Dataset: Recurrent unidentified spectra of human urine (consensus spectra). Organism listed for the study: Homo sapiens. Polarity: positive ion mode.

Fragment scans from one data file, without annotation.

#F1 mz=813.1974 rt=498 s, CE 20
strong (>30%): 549.0861
medium (5-30%): 469.1291
weak (<5%): 265.1186 287.1003 321.0760

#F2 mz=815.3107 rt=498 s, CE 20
strong (>30%): 551.1990
medium (5-30%): 178.2178 178.2279 328.1516 329.1349 507.2087
weak (<5%): 158.1195 287.1007 311.1246 415.1444 446.1947 471.1101 551.0854 641.2381

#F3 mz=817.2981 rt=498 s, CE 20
strong (>30%): 553.1872
medium (5-30%): 178.2285 287.0995 307.0869
weak (<5%): 109.0099 225.8865 329.2665 425.1270 536.1600 565.4983 677.3909 701.8591 744.7401 787.8674

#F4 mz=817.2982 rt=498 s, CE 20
strong (>30%): 553.1877
medium (5-30%): 178.2262 181.0202 211.2106 223.1423 270.7471 287.0999 307.0872 441.4450 536.1611 552.9772 553.0801 571.0675 705.0765

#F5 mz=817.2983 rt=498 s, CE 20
strong (>30%): 553.1873
medium (5-30%): 178.2286 287.0999 307.0874 552.9761 553.0814 571.0672
weak (<5%): 77.0255 177.0033 265.1183 349.3554 473.0191 476.7474 747.9952

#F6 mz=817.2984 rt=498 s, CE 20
strong (>30%): 553.1883
medium (5-30%): 287.1004 307.0872 552.9761 553.0828
weak (<5%): 158.1343 275.0480 293.0593 311.0109 316.8103 319.0381 402.1849 473.1001 536.1598

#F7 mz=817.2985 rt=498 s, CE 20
strong (>30%): 287.1004 553.1873
medium (5-30%): 95.1273 134.8243 307.0871 341.4084 404.9276 473.0187 496.5722 549.7050 552.9763 553.0790 571.0686 729.3971

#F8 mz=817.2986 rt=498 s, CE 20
strong (>30%): 287.1003 553.1878
medium (5-30%): 178.2261 307.0870 473.0198 473.1226 552.9760 553.0798 571.0695
weak (<5%): 143.1497 208.1009 365.2262 369.1494 741.6367

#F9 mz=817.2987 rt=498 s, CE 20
strong (>30%): 553.1874
medium (5-30%): 275.0477 287.1004 307.0869 473.0179 552.9745 553.0805 571.0649
weak (<5%): 372.0693 473.0987 511.1121 535.1752 536.1607 754.6689

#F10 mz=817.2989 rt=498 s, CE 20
strong (>30%): 553.1874
medium (5-30%): 287.1005 307.0865 552.9754 553.0800
weak (<5%): 119.0369 178.2138 193.9191 247.1066 293.0579 394.8481 446.0268 779.2213 809.6277

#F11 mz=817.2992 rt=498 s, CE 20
strong (>30%): 553.1877
medium (5-30%): 307.0867
weak (<5%): 287.0998 293.2332 425.1297 495.4748 535.1790 536.1611 542.2539 553.0814

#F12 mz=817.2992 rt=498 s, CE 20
strong (>30%): 553.1875
medium (5-30%): 275.0478 287.1010 307.0872 553.0811
weak (<5%): 56.9713 224.2241 262.0922 319.0384 473.0997 485.7405 552.9742 571.0696 754.8590

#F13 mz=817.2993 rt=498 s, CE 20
strong (>30%): 553.1879
medium (5-30%): 178.2253 287.1000 307.0876 536.1595 553.0813
weak (<5%): 95.8878 164.9256 409.2839 454.4087 482.5537 545.8132 673.8754 783.5603

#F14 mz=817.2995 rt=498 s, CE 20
strong (>30%): 553.1884
medium (5-30%): 287.1012 307.0872 553.0790
weak (<5%): 319.0374 406.4305 425.1315 535.1747 536.1597 552.1996 552.9765 581.5311 767.2609

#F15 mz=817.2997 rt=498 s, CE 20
strong (>30%): 553.1885
medium (5-30%): 307.0871
weak (<5%): 417.1365 425.1289 535.1794 536.1614 552.1999 553.0803

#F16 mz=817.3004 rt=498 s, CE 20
strong (>30%): 553.1873
medium (5-30%): 287.1003 307.0867 552.9752 553.0770
weak (<5%): 177.0165 224.1803 251.1819 349.9138 350.2504 470.3236 645.1182 653.7296 809.3666

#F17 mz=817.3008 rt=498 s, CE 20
strong (>30%): 553.1890
medium (5-30%): 287.1006 307.0877 552.9751 553.0813
weak (<5%): 88.0168 149.8403 241.8202 246.0894 425.1295 535.1749 552.2028 568.7638 571.0703

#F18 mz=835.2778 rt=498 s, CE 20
strong (>30%): 571.1697
medium (5-30%): 178.2277 242.2010 265.1190 281.0787 318.0168 348.1216 435.0999 483.1902 527.1797 569.1808 570.1813
weak (<5%): 70.1013 463.4116

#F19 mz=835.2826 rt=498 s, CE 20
strong (>30%): 571.1703
medium (5-30%): 109.0315 263.0688 280.0822 303.7159 348.1216 435.0998 466.1657 483.1900 527.1798 569.1841 570.1826 589.1633 734.7764

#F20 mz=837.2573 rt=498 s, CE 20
strong (>30%): 247.1079 437.0937 573.1453
medium (5-30%): 265.1184 287.1004 309.0814 327.0457 345.0564 445.0877 455.1032 555.1368 556.1193 574.1306 591.1559

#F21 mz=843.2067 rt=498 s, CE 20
strong (>30%): 499.1390 579.0959
medium (5-30%): 287.1010 321.0758 339.0870 567.1754
weak (<5%): 259.0755 274.0928 277.0870 311.2881 483.1984 735.0688 795.9256 816.9506

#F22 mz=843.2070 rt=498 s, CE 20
strong (>30%): 499.1391 579.0966
medium (5-30%): 277.0858 287.1012 321.0762 339.0876
weak (<5%): 139.1254 226.0334 274.0913 288.1030 309.0819 455.1516 567.1780 774.7997

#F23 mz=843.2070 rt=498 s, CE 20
strong (>30%): 499.1390 579.0959
medium (5-30%): 259.0753 287.1002 303.0649 321.0756
weak (<5%): 76.8761 254.2161 274.0931 339.0888 455.1491 465.9684 567.1760 584.4555

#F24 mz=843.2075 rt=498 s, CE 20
strong (>30%): 499.1397 579.0967
medium (5-30%): 259.0770 287.1006 303.0648 321.0761 567.1752
weak (<5%): 100.9861 185.9495 339.0873 441.1158 613.0326 645.3741 720.1490

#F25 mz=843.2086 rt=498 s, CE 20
strong (>30%): 499.1390 579.0960
medium (5-30%): 287.1001 321.0760
weak (<5%): 204.0842 259.0757 274.0923 286.3587 303.0656 398.8878 567.1758 736.5324 755.1420 787.3895

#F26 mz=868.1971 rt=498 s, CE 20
strong (>30%): 524.1340 529.0594 567.1765
medium (5-30%): 259.0755 344.1286 479.1973 502.1039 523.1870 604.0850
weak (<5%): 130.0495 178.2147 265.1180 503.0810 560.1353

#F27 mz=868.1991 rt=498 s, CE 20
strong (>30%): 524.1342 529.0589 567.1758
medium (5-30%): 259.0750 344.1282 479.1965 502.1029 523.1860 604.0916
weak (<5%): 130.0497 178.2257 277.0863 287.0998 604.0063

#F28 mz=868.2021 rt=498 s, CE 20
strong (>30%): 524.1349 567.1775
medium (5-30%): 68.9644 259.0761 287.1006 344.1297 479.1997 502.1043 523.1899 529.0598 560.1320 604.0891 624.3358 688.6549

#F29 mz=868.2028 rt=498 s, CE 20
strong (>30%): 524.1344 529.0601 567.1767
medium (5-30%): 287.1006 344.1292 479.1969 480.1443 502.1048 503.0807 523.1877 604.0900
weak (<5%): 328.7166 549.1661 730.5674

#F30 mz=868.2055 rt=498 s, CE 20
strong (>30%): 524.1343 567.1762
medium (5-30%): 130.0498 265.1185 287.1004 344.1277 462.1700 479.1960 502.1034 523.1849 529.0591 560.1320 604.0903
weak (<5%): 247.1079

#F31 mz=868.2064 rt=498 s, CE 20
strong (>30%): 524.1345 529.0590 567.1764
medium (5-30%): 259.0759 344.1285 479.1966 502.1047 523.1869 560.1321 604.0858
weak (<5%): 130.0502 265.1179 503.0800 608.5355

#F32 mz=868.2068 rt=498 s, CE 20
strong (>30%): 524.1343 529.0602 567.1771
medium (5-30%): 178.2149 259.0753 287.1012 344.1289 479.1968 502.1064 523.1873 604.0892
weak (<5%): 265.1187 277.0871 480.1462

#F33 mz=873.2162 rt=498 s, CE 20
strong (>30%): 529.1494
medium (5-30%): 287.1000 321.0760 485.1579 609.1064
weak (<5%): 151.0007 178.2288 198.1765 202.9634 265.1183 303.0660 309.0823 514.6075 567.1783

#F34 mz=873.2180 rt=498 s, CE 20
strong (>30%): 529.1499
medium (5-30%): 287.1007 321.0759 485.1600 609.1063
weak (<5%): 163.9807 207.1873 415.1315 473.4643 563.3379 572.0726 619.6960 789.9709 813.1794

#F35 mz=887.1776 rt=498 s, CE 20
strong (>30%): 277.0495 278.0464 623.0959
medium (5-30%): 265.1187 287.1011 296.0583 321.0383 322.0371 498.1684 543.1060 586.1500 613.5909 622.5976 623.5960

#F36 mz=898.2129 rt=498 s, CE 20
strong (>30%): 479.1122 554.1445 567.1765
medium (5-30%): 259.0747 287.1001 321.0756 344.1287 458.0556 479.1960 510.1558 523.1884 634.1018
weak (<5%): 59.9936 265.1187

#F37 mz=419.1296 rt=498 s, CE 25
strong (>30%): 61.0392
medium (5-30%): 137.0593 217.0384 236.0228 254.0336 258.0046 378.0861
weak (<5%): 141.0178 149.0230 183.0650 218.0121 237.0262 243.1202 400.1071

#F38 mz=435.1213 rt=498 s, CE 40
strong (>30%): 281.0706 294.0602 303.0655
medium (5-30%): 91.0545 235.0393 236.0335 244.0445 245.0387 259.0757 272.0653 280.0626 285.0549 290.0760 312.0708

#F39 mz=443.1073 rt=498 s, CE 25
strong (>30%): 311.0516
medium (5-30%): 288.0487 289.0568 302.0463 320.0569
weak (<5%): 259.0756 297.0542 443.1081

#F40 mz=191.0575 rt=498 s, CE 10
strong (>30%): 116.9663 167.9770 167.9976
medium (5-30%): 98.9555 139.9822 145.1012 149.9526 149.9666 162.9839 180.9947 186.0078
weak (<5%): 163.0752 179.9870 181.0181

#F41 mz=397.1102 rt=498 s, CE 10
strong (>30%): 397.1095
weak (<5%): 241.0311 247.0739 248.0775 276.0897 278.1055 333.0941 351.1047 361.0882 379.0986

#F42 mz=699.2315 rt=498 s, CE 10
strong (>30%): 435.1205
medium (5-30%): 265.1182 435.0871 567.1763 567.6779
weak (<5%): 149.9955 351.8908 381.2657 432.4682 432.8768 467.5683 525.0355 600.9035 676.6603

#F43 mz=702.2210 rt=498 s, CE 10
strong (>30%): 247.1082 265.1189 447.1114
medium (5-30%): 186.8778 248.1110 448.7751 570.1083
weak (<5%): 112.8660 133.8452 165.9990 246.7225 357.9884 511.4624 577.1022

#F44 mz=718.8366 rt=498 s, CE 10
strong (>30%): 718.8364
medium (5-30%): 115.0949 145.8654 178.2282 196.9741 254.8656 265.1183 287.1009 288.1057 344.8833 427.9750 548.6383 586.1502 586.6541

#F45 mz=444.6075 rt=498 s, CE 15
strong (>30%): 277.0486 312.0528 313.0513 321.0574 322.0570 385.0869 386.0856
medium (5-30%): 130.0501 265.1187 279.0439 300.0352 321.0379 326.1177 436.0951

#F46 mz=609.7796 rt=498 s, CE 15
strong (>30%): 609.7789
medium (5-30%): 323.0149 355.0706 367.0050 600.7742 601.2720
weak (<5%): 83.0887 217.8607 245.1109 335.0501 354.1552 368.0079 450.7219 520.7460

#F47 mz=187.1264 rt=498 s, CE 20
strong (>30%): 85.0286 187.1265
medium (5-30%): 88.0218 119.9754
weak (<5%): 83.0857 101.9647 105.0484 158.9883 163.9647 168.9721

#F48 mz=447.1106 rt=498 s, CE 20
strong (>30%): 315.0555
medium (5-30%): 129.0661 306.0504 387.0786 447.1046
weak (<5%): 136.0759 178.2282 329.0239 329.0542 370.0793 379.0859 386.0803 403.1069 438.1051

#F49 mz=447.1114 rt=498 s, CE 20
strong (>30%): 315.0556
medium (5-30%): 129.0661 379.0851 438.1065 447.1150
weak (<5%): 136.0759 247.1076 306.0499 329.0544 370.0799 386.0804 387.0782

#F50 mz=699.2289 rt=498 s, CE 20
strong (>30%): 435.1211
weak (<5%): 217.8531 265.1179 291.7391 304.6889 417.5046 547.1674

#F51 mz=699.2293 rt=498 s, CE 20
strong (>30%): 435.1206
weak (<5%): 265.1181 287.1001 303.0655 309.0811

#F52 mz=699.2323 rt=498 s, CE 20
strong (>30%): 435.1211
medium (5-30%): 178.2184
weak (<5%): 265.1181 303.0648

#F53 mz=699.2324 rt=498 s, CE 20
strong (>30%): 435.1209
weak (<5%): 265.1185 277.0479 287.0996 303.0653 472.0690

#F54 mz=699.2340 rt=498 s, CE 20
strong (>30%): 435.1218
weak (<5%): 52.9181 90.1277 183.0640 258.3082 265.1180 301.7216 303.0667 314.3802 416.3351 433.4382 584.3416

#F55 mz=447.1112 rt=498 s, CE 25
strong (>30%): 315.0556
medium (5-30%): 129.0661 306.0504
weak (<5%): 84.0443 136.0758 259.0754 292.0523 297.0454 301.0583 327.0458 329.0545 345.0558 386.0800

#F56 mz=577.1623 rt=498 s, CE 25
strong (>30%): 445.1075
medium (5-30%): 130.0502 259.0759 265.1189 277.0487 278.0469 279.0437 313.0518 321.0574 322.0568 386.0857 436.0956 444.1085
weak (<5%): 248.0294

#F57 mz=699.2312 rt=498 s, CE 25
strong (>30%): 435.1210
medium (5-30%): 265.1182 287.1005 303.0655 309.0814 312.0692
weak (<5%): 87.0097 138.9206 168.0277 203.9906 288.6938 303.7120 357.4154 362.0837

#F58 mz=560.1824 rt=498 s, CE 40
strong (>30%): 259.0761 296.0712 305.0768 307.0877
medium (5-30%): 206.0491 260.0786 263.0975 277.0867 283.0821 287.0670 295.0771 308.0910 314.0823 425.1299

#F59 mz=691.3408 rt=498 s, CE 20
strong (>30%): 691.3419
medium (5-30%): 98.9185 129.1022 277.0486 278.0469 279.0442 287.1009 308.2148 361.3606 372.0474 404.3937 471.1202 523.2080 579.1398

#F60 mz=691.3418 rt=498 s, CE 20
strong (>30%): 691.3410
medium (5-30%): 129.1020 228.0412 248.0916 265.1181 278.0457 287.1001 321.0388 374.8901 482.1394 501.0131 515.1722 575.8441 687.3383
